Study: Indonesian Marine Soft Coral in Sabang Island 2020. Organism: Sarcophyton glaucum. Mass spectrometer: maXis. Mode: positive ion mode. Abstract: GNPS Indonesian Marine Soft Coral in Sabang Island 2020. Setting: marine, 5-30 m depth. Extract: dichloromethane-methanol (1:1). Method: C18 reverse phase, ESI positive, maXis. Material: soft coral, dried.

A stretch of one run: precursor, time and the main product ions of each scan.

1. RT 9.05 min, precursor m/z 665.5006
123.094 3
129.980 19
147.095 3
147.991 92
161.075 3
175.091 5
215.162 3
285.209 5
327.219 5
359.212 4
538.520 10
539.519 5
540.473 74
541.478 37
542.481 8
558.484 96
559.487 41
560.492 9
662.453 3
663.458 5
663.484 5
665.499 100

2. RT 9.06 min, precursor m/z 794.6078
104.080 6
132.078 2
184.055 100
185.057 6

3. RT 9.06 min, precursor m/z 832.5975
104.080 30
132.078 25
184.055 38
544.382 10
624.447 27
625.448 10
664.479 25
665.494 29
666.496 14
705.514 11
706.491 58
707.498 23
746.521 85
747.528 46
748.525 13
786.560 13
814.588 15
815.593 10
828.640 17
829.641 51
830.642 20
832.596 100

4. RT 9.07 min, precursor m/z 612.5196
83.056 1
84.999 19
95.058 2
97.074 2
109.075 1
111.091 1
121.076 1
135.093 1
144.079 4
177.144 7
195.157 7
196.160 1
239.222 4
257.233 4
275.244 1
295.179 1
297.195 25
298.198 4
341.200 1
356.270 2
610.505 2
612.520 100

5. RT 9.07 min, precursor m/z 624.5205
165.143 3
207.157 4
393.963 3
455.982 2
475.989 3
477.985 5
540.004 13
558.014 4
622.029 100
624.520 25

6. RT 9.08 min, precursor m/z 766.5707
184.055 100
185.059 6
265.240 2
308.318 2
321.305 22
322.310 5
330.270 2
339.280 5
361.267 8
362.269 2
406.302 3
507.165 2
625.521 21
626.523 12
627.526 3
707.502 2
766.580 4

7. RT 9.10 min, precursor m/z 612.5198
83.056 1
84.999 18
95.058 2
97.074 3
109.074 1
111.091 1
121.077 1
135.093 1
144.080 4
153.142 1
177.145 6
178.147 1
195.157 8
196.160 1
239.222 4
257.234 4
275.246 1
297.195 26
298.198 5
356.272 2
610.504 1
612.520 100

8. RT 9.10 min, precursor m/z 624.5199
84.999 2
165.144 3
207.157 4
393.964 3
455.984 2
475.991 3
477.986 4
540.004 13
558.015 4
622.029 100
624.519 28

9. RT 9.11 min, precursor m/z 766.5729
124.976 2
184.054 100
185.057 5
321.305 25
322.310 5
339.279 3
361.265 10
362.269 2
406.305 3
507.164 3
625.519 17
626.521 9
764.625 2
766.571 3

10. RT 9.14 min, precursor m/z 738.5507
95.058 6
146.959 11
184.054 100
185.058 10
243.196 9
260.223 26
261.228 8
278.236 6
280.251 18
293.274 10
309.232 5
361.264 14
376.310 8
378.269 5
394.326 7
522.462 8
540.475 10
541.476 4
558.485 13
679.471 17
680.477 7
738.543 13

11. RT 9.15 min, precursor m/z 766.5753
146.959 2
184.054 100
185.059 4
203.161 2
321.305 29
322.308 9
330.270 2
339.278 4
361.265 13
362.269 2
406.302 4
625.520 14
626.526 9
707.498 3
766.582 5

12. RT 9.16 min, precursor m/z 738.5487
86.067 5
124.976 3
146.959 5
184.055 100
185.058 6
243.197 2
260.221 3
280.252 4
293.272 11
361.265 15
362.270 5
457.116 4
533.487 4
555.476 4
597.525 2
679.470 15
680.476 8
681.480 3
735.484 4
736.501 3
736.582 3
738.543 9
